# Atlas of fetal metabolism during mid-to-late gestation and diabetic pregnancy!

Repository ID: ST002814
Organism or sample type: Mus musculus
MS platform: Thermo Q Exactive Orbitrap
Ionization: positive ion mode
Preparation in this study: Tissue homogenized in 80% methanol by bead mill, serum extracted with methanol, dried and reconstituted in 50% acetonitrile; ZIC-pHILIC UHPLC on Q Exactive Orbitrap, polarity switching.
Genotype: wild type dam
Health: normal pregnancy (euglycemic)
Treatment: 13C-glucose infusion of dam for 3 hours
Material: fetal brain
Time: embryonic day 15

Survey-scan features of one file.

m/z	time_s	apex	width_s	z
385.152	421	8.7e4	16	-
250.149	421	7.4e4	16	-
234.133	421	3.0e4	59	-
258.082	424	1.6e5	15	-
126.009	424	1.0e5	12	-
469.196	424	8.3e4	15	-
86.060	424	7.8e4	53	-
114.055	424	5.3e4	12	-
104.107	427	2.2e5	12	-
283.109	427	2.1e5	18	-
508.137	427	1.5e5	12	-
643.104	427	1.2e5	12	-
98.983	427	1.1e5	12	-
110.007	427	8.7e4	18	-
520.086	430	9.8e4	15	-
715.124	433	1.7e5	18	-
126.002	433	1.7e5	21	-
257.090	436	2.0e5	18	-
90.064	436	1.4e5	21	-
252.034	436	1.2e5	18	-
598.097	438	1.7e5	21	-
473.083	438	1.2e5	25	-
272.090	438	1.1e5	22	-
789.126	442	2.1e5	25	-
249.155	442	1.4e5	27	-
723.110	442	1.0e5	30	-
325.153	442	9.6e4	24	-
351.079	445	1.5e5	27	-
479.138	445	1.4e5	24	-
115.050	445	9.1e4	25	-
123.055	448	1.9e5	31	-
522.118	448	1.5e5	22	-
669.130	448	1.1e5	18	-
73.790	448	7.2e4	19	-
112.023	448	6.9e4	18	-
136.061	451	1.7e5	33	-
295.151	451	9.3e4	15	-
169.058	454	1.9e5	18	-
101.071	454	1.2e5	36	-
189.122	454	1.1e5	18	-
344.166	454	1.0e5	33	-
367.148	454	7.8e4	15	-
84.045	457	2.1e5	43	-
155.042	457	1.6e5	15	-
172.116	457	8.2e4	15	-
241.154	457	5.3e4	15	-
146.092	460	1.9e5	18	-
273.074	460	1.1e5	12	-
119.089	460	7.3e4	666	-
160.107	460	7.2e4	15	-
330.141	463	9.4e4	12	-
98.982	463	8.6e4	33	-
266.122	463	8.4e4	12	-
309.128	463	7.8e4	12	-
309.086	466	2.1e5	24	-
104.057	466	2.0e5	12	-
104.074	466	1.9e5	21	-
331.068	466	1.8e5	21	-
104.042	466	1.3e5	30	-
491.155	466	1.1e5	15	-
152.047	466	1.0e5	938	-
108.084	469	1.6e5	24	-
421.110	469	1.1e5	18	-
514.134	469	1.1e5	21	-
105.068	469	1.0e5	21	-
109.060	469	8.3e4	27	-
112.087	469	6.1e4	140	-
105.086	469	5.1e4	21	-
396.163	472	2.1e5	33	-
339.107	472	1.6e5	24	-
149.057	472	1.6e5	18	-
88.067	472	1.5e5	21	-
361.181	472	1.4e5	21	-
150.046	472	1.2e5	27	-
104.064	472	9.8e4	21	-
150.115	472	9.7e4	24	-
149.112	472	8.3e4	27	-
104.085	472	7.9e4	15	-
355.113	472	7.6e4	27	-
148.083	472	7.3e4	15	-
163.132	472	6.8e4	43	-
578.224	475	2.1e5	18	-
86.096	475	1.6e5	18	-
287.135	475	1.5e5	21	-
156.041	475	1.2e5	24	-
103.058	475	1.2e5	21	-
80.973	475	8.7e4	12	-
71.073	475	8.1e4	21	-
397.155	475	7.3e4	21	-
104.106	475	6.5e4	24	-
425.042	475	5.0e4	21	-
367.209	478	2.2e5	21	-
148.055	478	1.9e5	21	-
104.099	478	1.8e5	12	-
366.956	478	1.6e5	21	-
91.784	478	1.1e5	21	-
149.043	478	1.0e5	24	-
150.019	478	7.2e4	21	-
86.051	478	4.9e4	27	-
148.011	481	1.4e5	27	-
